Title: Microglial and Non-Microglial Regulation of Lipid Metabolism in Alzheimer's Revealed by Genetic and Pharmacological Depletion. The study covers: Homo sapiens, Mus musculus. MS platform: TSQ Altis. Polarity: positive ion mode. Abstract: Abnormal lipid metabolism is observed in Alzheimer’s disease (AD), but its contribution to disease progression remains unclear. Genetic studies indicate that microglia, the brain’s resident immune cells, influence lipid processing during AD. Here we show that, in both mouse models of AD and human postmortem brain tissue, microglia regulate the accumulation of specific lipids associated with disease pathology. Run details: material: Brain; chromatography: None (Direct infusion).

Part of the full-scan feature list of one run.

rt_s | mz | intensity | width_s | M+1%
367 | 667.8 | 2.3e5 | 10 | -
367 | 891.9 | 2.2e5 | 8 | -
367 | 873.0 | 1.4e5 | 6 | -
368 | 616.8 | 2.8e5 | 22 | -
368 | 619.0 | 2.7e5 | 14 | -
368 | 641.1 | 2.7e5 | 9 | -
368 | 656.9 | 2.3e5 | 28 | -
368 | 621.2 | 3.0e5 | 14 | -
368 | 992.7 | 2.5e5 | 22 | -
368 | 715.2 | 2.4e5 | 19 | -
368 | 702.9 | 2.4e5 | 12 | -
368 | 970.0 | 2.3e5 | 28 | -
369 | 965.4 | 3.0e5 | 23 | -
369 | 893.2 | 2.7e5 | 14 | -
369 | 919.4 | 2.7e5 | 18 | -
369 | 943.3 | 2.6e5 | 7 | -
369 | 668.4 | 2.6e5 | 34 | -
369 | 901.2 | 2.5e5 | 18 | -
369 | 989.9 | 2.4e5 | 22 | -
369 | 990.5 | 2.3e5 | 9 | -
369 | 923.0 | 1.8e5 | 10 | -
370 | 719.8 | 3.0e5 | 42 | -
370 | 875.5 | 2.7e5 | 59 | -
370 | 699.7 | 2.5e5 | 14 | -
370 | 976.3 | 2.3e5 | 14 | -
371 | 691.4 | 3.0e5 | 10 | -
371 | 640.7 | 2.9e5 | 25 | -
371 | 858.1 | 2.9e5 | 10 | -
371 | 705.3 | 2.8e5 | 16 | -
371 | 833.0 | 2.8e5 | 11 | -
371 | 609.4 | 2.6e5 | 4 | -
371 | 673.6 | 2.5e5 | 25 | -
371 | 714.4 | 2.4e5 | 13 | -
371 | 661.2 | 2.3e5 | 14 | -
372 | 978.4 | 3.0e5 | 51 | -
372 | 650.1 | 3.0e5 | 37 | -
372 | 913.1 | 2.6e5 | 26 | -
372 | 972.6 | 2.4e5 | 35 | -
372 | 989.3 | 2.4e5 | 22 | -
372 | 976.7 | 2.2e5 | 20 | -
